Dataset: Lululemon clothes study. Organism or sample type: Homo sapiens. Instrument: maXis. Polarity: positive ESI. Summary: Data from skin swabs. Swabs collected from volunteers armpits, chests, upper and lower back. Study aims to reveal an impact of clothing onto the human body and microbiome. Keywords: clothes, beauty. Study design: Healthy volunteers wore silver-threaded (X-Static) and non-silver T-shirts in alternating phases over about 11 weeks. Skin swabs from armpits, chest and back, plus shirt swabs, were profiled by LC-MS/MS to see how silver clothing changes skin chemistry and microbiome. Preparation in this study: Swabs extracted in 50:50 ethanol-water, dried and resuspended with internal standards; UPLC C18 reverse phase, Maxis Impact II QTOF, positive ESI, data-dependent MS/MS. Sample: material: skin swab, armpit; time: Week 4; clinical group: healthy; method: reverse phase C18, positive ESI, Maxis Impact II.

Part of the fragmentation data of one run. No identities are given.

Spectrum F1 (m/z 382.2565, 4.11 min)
m/z 382.260 = 100%, 323.184 = 7%, 294.123 = 4%, 279.141 = 3%, 221.155 = 6%, 209.082 = 6%, 202.112 = 4%, 165.093 = 4%, 147.061 = 3%, 133.075 = 3%, 111.045 = 4%, 107.047 = 17%, 99.078 = 7%, 85.029 = 5%.

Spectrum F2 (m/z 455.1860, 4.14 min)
m/z 455.190 = 100%, 453.206 = 25%, 452.299 = 20%, 422.071 = 13%, 419.285 = 11%, 357.176 = 10%, 275.192 = 10%, 267.158 = 10%, 262.149 = 14%, 251.187 = 11%, 215.041 = 11%, 214.107 = 10%, 132.081 = 12%, 123.048 = 12%.

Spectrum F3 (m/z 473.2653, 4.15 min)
m/z 473.268 = 100%, 456.244 = 8%, 296.230 = 6%, 295.226 = 21%, 278.219 = 6%, 277.215 = 23%, 259.204 = 10%, 179.143 = 4%, 179.048 = 5%, 162.021 = 7%, 161.132 = 13%, 151.110 = 4%, 116.016 = 6%, 99.080 = 10%.

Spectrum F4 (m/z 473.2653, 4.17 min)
m/z 473.268 = 100%, 471.289 = 19%, 456.239 = 19%, 295.226 = 14%, 287.152 = 10%, 277.213 = 23%, 261.108 = 10%, 259.207 = 10%, 193.157 = 9%, 179.140 = 13%, 179.047 = 22%, 168.079 = 9%, 161.133 = 20%, 99.081 = 23%.

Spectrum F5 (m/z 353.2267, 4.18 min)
m/z 353.227 = 100%, 351.211 = 9%, 351.162 = 17%, 347.175 = 13%, 344.180 = 12%, 304.100 = 13%, 279.117 = 10%, 217.075 = 11%, 212.072 = 12%, 209.101 = 10%, 189.073 = 10%, 161.133 = 9%, 136.070 = 10%, 135.117 = 13%.

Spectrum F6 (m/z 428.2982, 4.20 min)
m/z 428.299 = 100%, 426.289 = 19%, 426.188 = 10%, 411.287 = 15%, 410.144 = 15%, 371.828 = 9%, 335.202 = 9%, 333.291 = 11%, 293.235 = 10%, 189.105 = 10%, 145.108 = 11%, 145.052 = 11%, 123.118 = 10%, 109.106 = 11%.

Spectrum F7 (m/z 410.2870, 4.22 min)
m/z 410.287 = 100%, 353.178 = 35%, 314.230 = 16%, 295.200 = 21%, 273.224 = 22%, 255.205 = 21%, 215.175 = 19%, 214.134 = 15%, 194.084 = 16%, 161.136 = 13%, 151.114 = 17%, 143.115 = 14%, 123.039 = 14%, 93.068 = 17%.

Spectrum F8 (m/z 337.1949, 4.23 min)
m/z 337.199 = 100%, 335.178 = 27%, 300.210 = 15%, 293.178 = 15%, 262.156 = 17%, 257.840 = 15%, 240.080 = 16%, 229.160 = 16%, 222.050 = 14%, 171.073 = 13%, 167.072 = 16%, 143.105 = 15%, 131.079 = 14%, 101.062 = 21%.

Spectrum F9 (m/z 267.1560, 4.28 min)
m/z 267.155 = 100%, 237.179 = 4%, 236.100 = 12%, 230.099 = 17%, 223.138 = 9%, 221.116 = 12%, 191.028 = 9%, 167.069 = 13%, 123.052 = 12%, 115.072 = 13%, 113.043 = 11%, 109.122 = 7%, 101.024 = 9%, 99.080 = 11%.

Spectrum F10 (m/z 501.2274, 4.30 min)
m/z 501.233 = 100%, 499.286 = 9%, 485.293 = 8%, 485.260 = 6%, 453.215 = 7%, 428.308 = 7%, 402.896 = 8%, 321.241 = 10%, 303.233 = 8%, 263.124 = 7%, 245.136 = 8%, 217.150 = 6%, 193.076 = 7%, 99.046 = 9%.

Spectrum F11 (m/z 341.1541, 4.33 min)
m/z 341.157 = 100%, 242.136 = 33%, 233.202 = 29%, 225.129 = 44%, 211.087 = 29%, 209.119 = 29%, 203.234 = 32%, 191.107 = 33%, 170.066 = 55%, 163.073 = 48%, 133.102 = 35%, 107.085 = 33%, 101.098 = 28%, 85.027 = 29%.

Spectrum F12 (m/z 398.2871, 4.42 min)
m/z 398.289 = 100%, 396.227 = 14%, 390.120 = 17%, 378.235 = 14%, 369.800 = 15%, 364.259 = 14%, 309.185 = 14%, 233.154 = 14%, 211.215 = 17%, 192.180 = 14%, 187.101 = 18%, 179.045 = 15%, 157.104 = 16%, 99.078 = 15%.

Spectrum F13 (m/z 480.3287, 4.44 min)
m/z 480.330 = 100%, 478.333 = 20%, 445.156 = 25%, 443.143 = 23%, 430.739 = 19%, 425.132 = 21%, 291.118 = 24%, 273.228 = 22%, 267.157 = 22%, 209.149 = 19%, 182.128 = 20%, 163.144 = 18%, 131.086 = 19%, 100.974 = 17%.

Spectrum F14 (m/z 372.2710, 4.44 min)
m/z 372.274 = 100%, 310.176 = 19%, 255.211 = 24%, 225.159 = 19%, 217.134 = 19%, 183.174 = 17%, 167.103 = 26%, 159.072 = 25%, 125.091 = 17%, 109.104 = 19%, 105.069 = 16%, 95.085 = 26%, 86.055 = 20%, 85.053 = 18%.

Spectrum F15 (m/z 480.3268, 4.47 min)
m/z 478.269 = 73%, 461.277 = 73%, 425.130 = 75%, 411.242 = 71%, 410.668 = 100%, 394.700 = 83%, 356.169 = 73%, 319.153 = 71%, 310.215 = 83%, 305.144 = 94%, 299.120 = 71%, 267.155 = 75%, 159.115 = 79%, 108.089 = 69%.

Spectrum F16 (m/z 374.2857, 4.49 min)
m/z 374.288 = 100%, 361.999 = 13%, 358.199 = 12%, 339.241 = 12%, 337.175 = 12%, 273.237 = 11%, 231.103 = 12%, 226.150 = 16%, 225.112 = 15%, 203.084 = 12%, 187.159 = 12%, 141.090 = 15%, 95.097 = 11%, 85.027 = 22%.

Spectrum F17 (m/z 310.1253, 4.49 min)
m/z 310.130 = 92%, 293.207 = 100%, 293.172 = 84%, 283.178 = 74%, 267.116 = 52%, 260.154 = 56%, 238.214 = 56%, 211.128 = 64%, 190.113 = 64%, 184.959 = 59%, 183.113 = 51%, 167.147 = 52%, 149.094 = 59%, 129.068 = 62%.

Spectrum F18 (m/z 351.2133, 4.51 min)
m/z 351.212 = 100%, 349.279 = 30%, 349.197 = 46%, 337.222 = 24%, 273.013 = 24%, 225.112 = 25%, 211.206 = 24%, 161.129 = 42%, 148.089 = 30%, 125.100 = 27%, 113.060 = 33%, 109.098 = 32%, 99.082 = 32%, 87.044 = 23%.

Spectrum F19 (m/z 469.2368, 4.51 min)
m/z 469.242 = 100%, 467.263 = 25%, 467.215 = 12%, 451.217 = 15%, 346.653 = 12%, 273.072 = 12%, 177.026 = 16%, 169.122 = 12%, 169.091 = 12%, 163.070 = 16%, 133.086 = 15%, 131.086 = 13%, 127.063 = 12%, 99.080 = 12%.

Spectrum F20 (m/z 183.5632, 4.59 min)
m/z 181.061 = 100%, 181.039 = 40%, 181.019 = 36%, 179.019 = 68%, 177.057 = 43%, 173.084 = 40%, 173.057 = 43%, 172.054 = 79%, 165.001 = 29%, 163.053 = 64%, 161.010 = 68%, 145.020 = 44%, 142.995 = 29%, 124.989 = 71%.

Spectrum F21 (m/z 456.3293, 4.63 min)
m/z 456.329 = 100%, 439.277 = 12%, 423.211 = 13%, 418.274 = 14%, 393.232 = 12%, 358.320 = 12%, 293.146 = 10%, 240.229 = 16%, 238.136 = 14%, 195.087 = 16%, 152.114 = 12%, 145.052 = 15%, 119.086 = 11%, 91.054 = 14%.

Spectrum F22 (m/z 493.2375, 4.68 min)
m/z 493.242 = 100%, 491.284 = 15%, 490.288 = 13%, 458.261 = 14%, 379.207 = 13%, 305.137 = 17%, 290.137 = 12%, 251.155 = 15%, 249.108 = 77%, 179.152 = 13%, 141.097 = 14%, 139.051 = 12%, 126.122 = 12%, 99.048 = 12%.

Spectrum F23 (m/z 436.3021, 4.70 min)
m/z 436.305 = 100%, 417.166 = 9%, 388.222 = 10%, 373.204 = 9%, 289.159 = 10%, 281.230 = 10%, 214.124 = 9%, 203.109 = 9%, 191.110 = 8%, 121.100 = 8%, 121.050 = 8%, 95.089 = 11%, 91.056 = 8%, 85.029 = 22%.

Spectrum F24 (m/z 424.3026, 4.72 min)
m/z 424.306 = 100%, 365.225 = 5%, 338.327 = 5%, 263.202 = 9%, 251.095 = 6%, 217.194 = 10%, 175.109 = 6%, 165.125 = 5%, 161.135 = 5%, 149.096 = 10%, 123.048 = 5%, 121.101 = 10%, 105.070 = 6%, 99.079 = 7%.

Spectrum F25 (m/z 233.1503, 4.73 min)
m/z 233.151 = 84%, 227.036 = 47%, 226.868 = 100%, 209.067 = 39%, 203.058 = 45%, 201.116 = 61%, 192.083 = 63%, 189.054 = 67%, 184.079 = 71%, 106.034 = 45%.

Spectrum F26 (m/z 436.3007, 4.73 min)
m/z 436.306 = 100%, 434.255 = 32%, 433.259 = 27%, 425.218 = 26%, 417.220 = 38%, 416.306 = 34%, 389.203 = 27%, 341.277 = 27%, 293.163 = 31%, 249.154 = 27%, 175.147 = 34%, 151.055 = 29%, 149.096 = 38%, 99.078 = 24%.

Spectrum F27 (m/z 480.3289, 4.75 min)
m/z 478.395 = 44%, 477.396 = 51%, 468.324 = 74%, 437.312 = 43%, 433.416 = 42%, 414.386 = 62%, 290.236 = 43%, 259.255 = 64%, 241.253 = 43%, 204.176 = 49%, 199.189 = 45%, 145.131 = 87%, 144.136 = 44%, 105.093 = 100%.

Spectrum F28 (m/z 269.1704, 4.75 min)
m/z 251.255 = 24%, 251.222 = 27%, 247.279 = 28%, 224.189 = 27%, 223.178 = 100%, 221.176 = 23%, 216.128 = 30%, 209.022 = 24%, 184.111 = 25%, 175.089 = 25%, 132.071 = 26%, 119.109 = 27%, 107.106 = 30%, 93.090 = 25%.

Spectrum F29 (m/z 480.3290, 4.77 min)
m/z 478.374 = 68%, 477.387 = 75%, 432.370 = 73%, 325.367 = 64%, 289.314 = 71%, 269.227 = 80%, 247.091 = 63%, 227.172 = 92%, 212.152 = 63%, 167.182 = 93%, 145.133 = 92%, 128.091 = 73%, 119.109 = 100%, 85.046 = 64%.

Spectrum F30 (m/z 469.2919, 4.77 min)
m/z 467.420 = 33%, 467.363 = 40%, 435.332 = 34%, 432.407 = 55%, 416.390 = 42%, 415.394 = 35%, 414.388 = 100%, 408.350 = 25%, 322.328 = 28%, 318.726 = 26%, 308.239 = 25%, 224.106 = 24%, 215.227 = 26%, 158.082 = 23%.

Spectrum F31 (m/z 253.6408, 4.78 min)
m/z 235.182 = 62%, 224.112 = 66%, 211.199 = 64%, 183.125 = 68%, 171.149 = 60%, 168.048 = 64%, 166.115 = 68%, 165.164 = 62%, 159.152 = 74%, 157.159 = 66%, 149.167 = 68%, 105.099 = 100%, 103.080 = 57%, 97.122 = 57%.

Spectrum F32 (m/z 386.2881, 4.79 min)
m/z 386.288 = 100%, 384.277 = 17%, 378.703 = 14%, 351.183 = 13%, 321.144 = 13%, 252.128 = 15%, 243.107 = 15%, 231.106 = 14%, 229.115 = 18%, 183.172 = 33%, 163.113 = 15%, 144.103 = 25%, 116.076 = 13%, 109.102 = 20%.

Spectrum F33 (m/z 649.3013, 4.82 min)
m/z 605.401 = 37%, 561.252 = 19%, 433.299 = 26%, 414.384 = 26%, 390.269 = 22%, 389.259 = 26%, 371.245 = 19%, 344.188 = 19%, 217.152 = 97%, 179.107 = 23%, 173.119 = 42%, 156.109 = 22%, 155.101 = 100%, 129.123 = 18%.

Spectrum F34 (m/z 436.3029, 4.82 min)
m/z 434.350 = 52%, 400.307 = 45%, 371.362 = 46%, 360.788 = 40%, 345.296 = 46%, 278.206 = 39%, 255.113 = 40%, 254.248 = 40%, 157.082 = 45%, 153.131 = 39%, 139.082 = 100%, 119.113 = 39%, 111.106 = 46%, 105.091 = 40%.

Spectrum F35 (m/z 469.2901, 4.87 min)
m/z 467.355 = 100%, 467.316 = 93%, 439.325 = 77%, 433.350 = 93%, 420.802 = 81%, 414.392 = 98%, 331.172 = 79%, 292.241 = 88%, 262.198 = 81%, 224.183 = 79%, 188.128 = 77%, 148.081 = 86%, 137.125 = 86%, 99.063 = 95%.

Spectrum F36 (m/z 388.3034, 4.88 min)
m/z 388.306 = 100%, 369.272 = 13%, 326.657 = 9%, 307.136 = 8%, 257.108 = 8%, 237.105 = 9%, 227.151 = 10%, 227.130 = 8%, 209.214 = 10%, 183.175 = 8%, 145.052 = 14%, 139.072 = 8%, 125.057 = 11%, 85.025 = 21%.

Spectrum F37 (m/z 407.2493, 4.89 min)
m/z 407.251 = 100%, 405.269 = 24%, 389.246 = 32%, 386.201 = 15%, 381.666 = 16%, 344.225 = 18%, 325.108 = 16%, 305.147 = 17%, 296.145 = 18%, 294.916 = 16%, 223.093 = 17%, 206.198 = 17%, 121.038 = 29%, 99.076 = 16%.

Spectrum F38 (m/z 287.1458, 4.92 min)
m/z 285.124 = 14%, 271.197 = 15%, 269.108 = 17%, 251.159 = 13%, 241.100 = 13%, 226.129 = 16%, 225.148 = 13%, 185.053 = 15%, 145.109 = 14%, 137.093 = 13%, 135.122 = 18%, 113.081 = 12%, 113.059 = 100%, 101.058 = 14%.

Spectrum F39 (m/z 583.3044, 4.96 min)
m/z 583.311 = 100%, 581.355 = 25%, 580.342 = 17%, 536.254 = 10%, 445.831 = 11%, 395.206 = 15%, 387.203 = 11%, 383.283 = 10%, 343.257 = 10%, 324.204 = 11%, 263.140 = 12%, 240.238 = 10%, 137.025 = 12%, 101.058 = 17%.

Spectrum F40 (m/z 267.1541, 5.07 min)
m/z 265.098 = 59%, 263.082 = 53%, 251.205 = 53%, 245.969 = 66%, 227.199 = 47%, 211.082 = 69%, 210.076 = 47%, 183.871 = 66%, 177.121 = 78%, 173.095 = 84%, 161.100 = 100%, 141.132 = 94%, 133.967 = 81%, 107.085 = 78%.

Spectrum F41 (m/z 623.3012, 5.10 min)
m/z 623.307 = 100%, 621.412 = 18%, 621.351 = 29%, 620.384 = 20%, 438.189 = 15%, 437.213 = 17%, 436.209 = 25%, 435.187 = 21%, 381.260 = 20%, 337.099 = 17%, 314.173 = 15%, 283.074 = 16%, 213.036 = 15%, 209.078 = 16%.

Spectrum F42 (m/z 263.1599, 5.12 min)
m/z 263.160 = 100%, 251.121 = 18%, 247.079 = 11%, 245.079 = 21%, 243.054 = 8%, 233.080 = 18%, 227.129 = 13%, 217.087 = 12%, 207.082 = 15%, 204.143 = 16%, 193.111 = 16%, 154.090 = 17%, 143.083 = 9%, 96.091 = 11%.

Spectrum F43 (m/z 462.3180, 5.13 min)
m/z 462.318 = 100%, 444.268 = 23%, 443.265 = 35%, 437.193 = 21%, 273.175 = 23%, 251.165 = 22%, 245.138 = 39%, 227.123 = 30%, 217.141 = 22%, 189.108 = 23%, 173.094 = 23%, 157.046 = 31%, 153.090 = 22%, 125.093 = 35%.

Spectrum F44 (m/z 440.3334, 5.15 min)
m/z 440.337 = 100%, 438.321 = 23%, 346.794 = 6%, 307.182 = 9%, 279.227 = 11%, 187.142 = 6%, 176.155 = 7%, 175.099 = 6%, 143.081 = 6%, 126.028 = 6%, 121.035 = 8%, 100.039 = 6%, 95.079 = 7%, 85.029 = 12%.

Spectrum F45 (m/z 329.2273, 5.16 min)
m/z 329.231 = 100%, 307.142 = 15%, 300.161 = 17%, 260.151 = 15%, 237.059 = 19%, 218.083 = 15%, 202.046 = 17%, 183.175 = 18%, 175.165 = 17%, 149.057 = 14%, 141.097 = 15%, 129.128 = 16%, 123.125 = 17%, 99.036 = 16%.

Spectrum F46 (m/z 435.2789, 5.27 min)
m/z 435.282 = 100%, 433.259 = 40%, 429.219 = 18%, 418.292 = 21%, 417.271 = 17%, 392.941 = 17%, 309.111 = 16%, 305.157 = 16%, 233.087 = 18%, 168.144 = 15%, 143.103 = 19%, 129.062 = 18%, 111.084 = 17%, 100.001 = 21%.

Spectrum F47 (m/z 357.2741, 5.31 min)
m/z 355.284 = 52%, 183.180 = 58%, 163.149 = 56%, 155.031 = 70%, 147.116 = 86%, 147.076 = 100%, 135.125 = 58%, 133.063 = 53%, 130.051 = 100%, 129.063 = 77%, 121.099 = 53%, 110.106 = 56%, 109.103 = 66%, 101.070 = 58%.

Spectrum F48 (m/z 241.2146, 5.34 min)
m/z 225.190 = 54%, 223.114 = 54%, 222.083 = 66%, 217.059 = 81%, 207.199 = 100%, 181.159 = 51%, 167.090 = 68%, 139.111 = 71%, 127.117 = 56%, 111.066 = 59%, 99.109 = 71%, 99.074 = 63%, 97.058 = 83%, 93.072 = 63%.

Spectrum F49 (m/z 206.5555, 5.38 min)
m/z 204.056 = 16%, 199.009 = 10%, 198.010 = 9%, 197.061 = 8%, 197.013 = 44%, 195.052 = 30%, 186.043 = 21%, 180.008 = 15%, 179.003 = 36%, 161.997 = 10%, 160.991 = 42%, 116.998 = 11%, 105.073 = 11%, 105.034 = 100%.

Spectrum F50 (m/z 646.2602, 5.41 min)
m/z 337.105 = 100%, 332.149 = 13%, 316.124 = 12%, 315.122 = 45%, 150.062 = 12%, 149.089 = 5%, 149.060 = 48%.

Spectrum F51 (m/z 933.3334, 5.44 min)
m/z 796.347 = 13%, 637.229 = 16%, 621.225 = 14%, 620.226 = 49%, 619.226 = 100%, 565.198 = 14%, 470.052 = 20%, 469.046 = 14%, 451.038 = 35%, 389.094 = 20%, 371.080 = 16%, 337.112 = 13%, 207.136 = 12%, 205.014 = 13%.

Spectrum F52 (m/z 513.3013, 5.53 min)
m/z 513.301 = 36%, 511.336 = 100%, 511.282 = 30%, 468.271 = 55%, 467.265 = 41%, 433.234 = 22%, 347.172 = 27%, 284.097 = 22%, 224.147 = 25%, 223.096 = 22%, 211.125 = 22%, 191.110 = 23%, 143.105 = 38%, 95.052 = 22%.

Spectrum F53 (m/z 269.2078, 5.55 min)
m/z 269.208 = 100%, 267.242 = 10%, 260.138 = 14%, 250.824 = 10%, 234.152 = 11%, 211.113 = 10%, 209.156 = 10%, 183.002 = 11%, 133.070 = 16%, 131.074 = 10%, 123.118 = 11%, 109.104 = 10%, 105.071 = 14%, 99.080 = 10%.

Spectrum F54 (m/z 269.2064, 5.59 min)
m/z 269.208 = 100%, 251.197 = 7%, 247.107 = 11%, 246.078 = 6%, 239.100 = 8%, 233.187 = 7%, 215.143 = 7%, 187.022 = 6%, 165.132 = 8%, 162.915 = 7%, 161.136 = 6%, 147.116 = 7%, 143.108 = 6%, 107.089 = 6%.

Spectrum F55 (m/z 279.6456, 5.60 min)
m/z 263.194 = 100%, 246.191 = 58%, 240.098 = 98%, 227.091 = 52%, 215.131 = 90%, 206.100 = 73%, 203.152 = 58%, 199.108 = 56%, 197.120 = 58%, 191.061 = 58%, 184.072 = 81%, 181.027 = 54%, 172.948 = 65%, 135.118 = 54%.

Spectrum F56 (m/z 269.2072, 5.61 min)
m/z 269.209 = 100%, 256.065 = 4%, 253.110 = 3%, 251.200 = 3%, 251.134 = 6%, 243.051 = 3%, 240.163 = 3%, 233.936 = 3%, 225.141 = 5%, 214.142 = 4%, 207.168 = 4%, 148.009 = 3%, 135.125 = 4%, 93.070 = 5%.

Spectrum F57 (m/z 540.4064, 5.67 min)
m/z 540.411 = 100%, 524.385 = 18%, 523.384 = 43%, 523.340 = 7%, 350.255 = 9%, 291.217 = 11%, 273.206 = 10%, 269.209 = 9%, 233.178 = 10%, 215.162 = 21%, 175.135 = 14%, 157.123 = 85%, 115.075 = 12%, 99.080 = 16%.

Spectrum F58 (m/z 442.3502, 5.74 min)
m/z 442.353 = 100%, 424.325 = 10%, 423.335 = 8%, 423.306 = 12%, 423.188 = 8%, 405.146 = 8%, 306.993 = 9%, 291.122 = 8%, 221.161 = 9%, 185.189 = 10%, 145.053 = 9%, 144.096 = 9%, 109.099 = 10%, 85.026 = 13%.

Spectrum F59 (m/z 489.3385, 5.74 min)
m/z 489.341 = 100%, 487.334 = 14%, 487.302 = 10%, 487.270 = 22%, 470.393 = 10%, 455.372 = 9%, 291.108 = 10%, 227.129 = 11%, 193.095 = 8%, 189.106 = 12%, 177.090 = 9%, 165.091 = 10%, 159.122 = 11%, 123.037 = 9%.

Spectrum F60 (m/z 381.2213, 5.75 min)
m/z 381.225 = 100%, 379.241 = 19%, 365.139 = 19%, 343.268 = 19%, 341.141 = 20%, 336.119 = 19%, 284.144 = 23%, 235.040 = 18%, 229.212 = 20%, 185.183 = 18%, 183.116 = 23%, 111.080 = 22%, 95.089 = 29%, 89.057 = 18%.

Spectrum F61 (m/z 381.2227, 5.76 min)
m/z 381.228 = 100%, 379.298 = 36%, 379.251 = 23%, 363.210 = 21%, 361.139 = 20%, 359.197 = 19%, 341.173 = 22%, 341.127 = 21%, 340.125 = 21%, 303.067 = 22%, 274.242 = 19%, 235.208 = 24%, 141.166 = 19%, 89.060 = 19%.

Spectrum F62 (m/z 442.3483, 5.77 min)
m/z 440.358 = 64%, 434.239 = 53%, 428.189 = 53%, 424.336 = 100%, 399.291 = 60%, 287.072 = 55%, 254.973 = 62%, 254.735 = 66%, 202.214 = 57%, 147.114 = 53%, 137.062 = 74%, 128.985 = 53%, 101.056 = 67%, 99.078 = 60%.

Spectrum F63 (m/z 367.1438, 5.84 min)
m/z 367.149 = 82%, 365.266 = 50%, 365.226 = 100%, 349.160 = 26%, 344.187 = 30%, 331.171 = 26%, 321.226 = 26%, 287.190 = 53%, 259.160 = 41%, 251.212 = 34%, 225.147 = 28%, 189.092 = 35%, 129.060 = 40%, 99.042 = 26%.

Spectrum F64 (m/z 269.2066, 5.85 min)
m/z 269.208 = 100%, 267.151 = 26%, 253.195 = 22%, 252.204 = 30%, 251.174 = 30%, 225.186 = 21%, 224.207 = 22%, 223.209 = 86%, 184.144 = 21%, 183.037 = 23%, 182.117 = 21%, 173.131 = 34%, 141.130 = 29%, 93.070 = 22%.

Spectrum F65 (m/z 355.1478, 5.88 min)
m/z 355.153 = 100%, 333.164 = 51%, 331.161 = 38%, 318.040 = 63%, 296.292 = 55%, 287.190 = 36%, 275.199 = 42%, 262.185 = 40%, 261.209 = 48%, 203.104 = 38%, 193.054 = 47%, 169.104 = 56%, 159.017 = 41%, 93.055 = 44%.

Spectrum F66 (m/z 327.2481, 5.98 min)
m/z 327.250 = 100%, 325.247 = 5%, 325.143 = 5%, 310.317 = 6%, 305.011 = 5%, 275.093 = 5%, 264.065 = 7%, 248.254 = 7%, 233.227 = 12%, 231.242 = 5%, 135.122 = 7%, 128.082 = 6%, 99.040 = 6%, 97.113 = 6%.

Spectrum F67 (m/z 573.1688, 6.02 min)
m/z 573.174 = 100%, 571.315 = 20%, 557.263 = 10%, 365.139 = 12%, 337.112 = 9%, 328.210 = 11%, 321.166 = 10%, 297.236 = 9%, 283.158 = 9%, 221.114 = 9%, 193.164 = 11%, 171.099 = 10%, 163.047 = 9%, 143.108 = 10%.

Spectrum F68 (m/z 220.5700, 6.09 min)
m/z 217.025 = 23%, 215.023 = 56%, 214.866 = 13%, 209.059 = 13%, 202.165 = 13%, 200.166 = 18%, 185.042 = 14%, 179.003 = 16%, 161.991 = 16%, 160.992 = 16%, 142.970 = 14%, 106.026 = 18%, 105.033 = 100%, 81.034 = 20%.

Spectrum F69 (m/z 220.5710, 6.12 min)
m/z 218.068 = 21%, 216.031 = 29%, 215.021 = 100%, 202.007 = 23%, 200.989 = 23%, 197.010 = 27%, 179.001 = 22%, 173.058 = 23%, 163.073 = 28%, 160.991 = 22%, 157.049 = 33%, 106.038 = 32%, 105.033 = 89%, 91.054 = 22%.

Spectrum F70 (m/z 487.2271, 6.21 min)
m/z 487.232 = 100%, 483.755 = 4%, 409.340 = 5%, 408.375 = 4%, 408.340 = 21%, 407.336 = 38%, 407.268 = 4%, 363.311 = 7%, 319.226 = 4%, 239.148 = 9%, 195.068 = 4%, 177.112 = 5%, 133.086 = 5%, 89.060 = 3%.

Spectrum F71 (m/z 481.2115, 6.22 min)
m/z 481.213 = 100%, 419.265 = 36%, 401.257 = 62%, 399.246 = 28%, 385.320 = 17%, 375.236 = 23%, 344.195 = 20%, 331.212 = 22%, 313.206 = 17%, 307.063 = 16%, 306.215 = 16%, 304.156 = 15%, 242.024 = 17%, 223.145 = 16%.

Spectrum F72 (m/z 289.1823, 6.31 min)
m/z 289.186 = 100%, 265.141 = 16%, 260.165 = 21%, 249.106 = 13%, 248.085 = 15%, 231.088 = 16%, 231.015 = 13%, 209.064 = 16%, 203.113 = 17%, 191.064 = 12%, 188.067 = 17%, 182.112 = 12%, 174.086 = 22%, 112.994 = 18%.

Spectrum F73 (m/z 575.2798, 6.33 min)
m/z 575.283 = 100%, 573.345 = 12%, 572.679 = 4%, 537.314 = 3%, 496.393 = 4%, 495.383 = 14%, 492.254 = 3%, 471.330 = 4%, 455.335 = 8%, 439.128 = 4%, 365.137 = 3%, 283.173 = 3%, 265.101 = 6%, 230.123 = 3%.

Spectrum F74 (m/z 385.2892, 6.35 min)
m/z 385.291 = 100%, 383.276 = 7%, 369.141 = 5%, 368.383 = 5%, 351.163 = 7%, 346.186 = 5%, 319.099 = 6%, 311.219 = 6%, 264.055 = 5%, 257.153 = 5%, 231.057 = 5%, 212.084 = 6%, 209.116 = 5%, 133.104 = 5%.

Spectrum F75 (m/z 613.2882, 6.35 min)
m/z 613.295 = 100%, 534.344 = 9%, 533.340 = 35%, 517.375 = 9%, 489.314 = 12%, 445.286 = 14%, 331.209 = 11%, 321.120 = 11%, 277.099 = 10%, 270.161 = 8%, 233.070 = 19%, 210.145 = 8%, 201.079 = 8%, 189.041 = 15%.

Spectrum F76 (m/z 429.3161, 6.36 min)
m/z 429.318 = 100%, 427.332 = 13%, 419.685 = 12%, 413.142 = 12%, 411.169 = 16%, 405.130 = 14%, 324.324 = 19%, 296.196 = 13%, 264.236 = 12%, 257.111 = 12%, 223.129 = 12%, 133.086 = 17%, 127.148 = 11%, 97.105 = 12%.

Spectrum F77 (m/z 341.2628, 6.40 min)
m/z 341.266 = 100%, 339.698 = 8%, 335.218 = 11%, 323.261 = 8%, 286.880 = 11%, 282.211 = 7%, 280.154 = 13%, 257.227 = 7%, 240.239 = 7%, 225.055 = 12%, 181.098 = 8%, 173.126 = 12%, 163.076 = 14%, 142.939 = 6%.

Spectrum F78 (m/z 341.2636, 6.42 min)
m/z 341.267 = 100%, 339.247 = 10%, 323.264 = 10%, 309.244 = 13%, 300.034 = 8%, 299.079 = 10%, 295.159 = 13%, 249.222 = 9%, 240.234 = 9%, 181.191 = 12%, 181.049 = 8%, 163.075 = 13%, 162.136 = 8%, 105.034 = 11%.

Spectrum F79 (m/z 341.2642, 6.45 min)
m/z 341.265 = 100%, 339.115 = 16%, 326.315 = 15%, 324.217 = 15%, 279.200 = 16%, 251.178 = 21%, 240.231 = 23%, 226.191 = 16%, 226.101 = 16%, 215.181 = 18%, 165.113 = 15%, 163.075 = 46%, 107.091 = 14%, 105.042 = 15%.

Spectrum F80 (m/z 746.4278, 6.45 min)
m/z 729.419 = 7%, 651.453 = 10%, 650.452 = 39%, 649.448 = 100%, 631.431 = 6%, 609.977 = 6%, 349.219 = 6%, 313.196 = 6%, 251.081 = 8%, 233.073 = 8%, 193.084 = 5%, 173.100 = 6%, 161.115 = 5%, 117.087 = 5%.

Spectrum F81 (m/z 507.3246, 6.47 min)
m/z 507.329 = 100%, 501.349 = 12%, 489.201 = 11%, 484.289 = 9%, 483.176 = 9%, 468.322 = 10%, 429.311 = 38%, 417.248 = 9%, 417.142 = 10%, 401.163 = 9%, 321.176 = 11%, 309.205 = 10%, 221.143 = 10%, 127.074 = 9%.

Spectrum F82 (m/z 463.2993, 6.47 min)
m/z 463.304 = 100%, 461.288 = 12%, 461.156 = 9%, 419.190 = 10%, 385.293 = 20%, 381.187 = 9%, 364.336 = 9%, 337.172 = 11%, 248.031 = 9%, 238.158 = 9%, 207.042 = 8%, 204.160 = 8%, 93.070 = 9%, 90.061 = 10%.

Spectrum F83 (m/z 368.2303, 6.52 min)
m/z 368.231 = 100%, 339.211 = 17%, 339.170 = 21%, 324.325 = 38%, 295.675 = 16%, 287.129 = 18%, 277.064 = 20%, 249.093 = 25%, 232.133 = 16%, 209.070 = 30%, 203.112 = 36%, 174.092 = 19%, 161.136 = 16%, 107.071 = 49%.

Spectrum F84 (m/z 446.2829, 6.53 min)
m/z 446.283 = 100%, 444.375 = 30%, 444.337 = 65%, 409.378 = 25%, 352.181 = 28%, 338.225 = 26%, 293.150 = 31%, 204.021 = 31%, 190.103 = 32%, 189.035 = 34%, 178.114 = 37%, 123.127 = 29%, 99.090 = 25%, 85.106 = 30%.

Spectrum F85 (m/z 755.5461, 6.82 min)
m/z 755.543 = 14%, 752.508 = 11%, 407.298 = 10%, 291.216 = 11%, 273.207 = 11%, 233.176 = 18%, 215.161 = 36%, 175.133 = 21%, 158.126 = 14%, 157.121 = 100%, 117.092 = 21%, 115.074 = 24%, 100.083 = 9%, 99.080 = 22%.

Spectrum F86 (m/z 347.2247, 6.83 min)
m/z 347.227 = 100%, 307.141 = 11%, 289.134 = 10%, 262.181 = 7%, 261.156 = 16%, 232.131 = 13%, 231.063 = 7%, 203.112 = 24%, 191.060 = 11%, 189.043 = 7%, 185.023 = 7%, 174.090 = 15%, 173.050 = 11%, 115.112 = 7%.

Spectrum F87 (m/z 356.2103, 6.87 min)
m/z 338.360 = 78%, 338.302 = 76%, 336.162 = 92%, 313.186 = 73%, 246.060 = 70%, 211.108 = 76%, 210.036 = 81%, 206.020 = 89%, 191.025 = 92%, 174.165 = 100%, 160.974 = 70%, 128.154 = 70%, 95.015 = 68%, 91.054 = 76%.

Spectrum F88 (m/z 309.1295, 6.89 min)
m/z 309.130 = 100%, 307.244 = 8%, 307.209 = 5%, 307.150 = 9%, 305.195 = 5%, 289.137 = 5%, 279.014 = 7%, 269.098 = 6%, 190.989 = 5%, 180.078 = 5%, 173.133 = 8%, 171.015 = 7%, 115.074 = 8%, 107.068 = 9%.

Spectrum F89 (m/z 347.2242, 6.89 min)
m/z 347.227 = 100%, 327.900 = 11%, 318.219 = 15%, 304.083 = 16%, 290.141 = 12%, 289.133 = 36%, 249.102 = 15%, 232.129 = 16%, 210.088 = 15%, 203.113 = 26%, 203.089 = 13%, 174.091 = 11%, 173.044 = 17%, 123.116 = 11%.

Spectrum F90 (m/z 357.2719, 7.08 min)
m/z 355.281 = 38%, 291.214 = 23%, 257.274 = 17%, 251.190 = 20%, 233.173 = 21%, 215.169 = 15%, 176.139 = 25%, 175.131 = 85%, 175.067 = 15%, 173.155 = 19%, 118.098 = 17%, 117.091 = 100%, 115.111 = 33%, 115.067 = 16%.

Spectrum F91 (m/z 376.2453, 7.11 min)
m/z 376.247 = 100%, 347.221 = 12%, 347.178 = 7%, 307.145 = 9%, 291.683 = 7%, 289.132 = 15%, 261.156 = 6%, 249.103 = 6%, 232.133 = 12%, 231.091 = 10%, 231.067 = 9%, 203.111 = 35%, 174.093 = 7%, 97.103 = 10%.
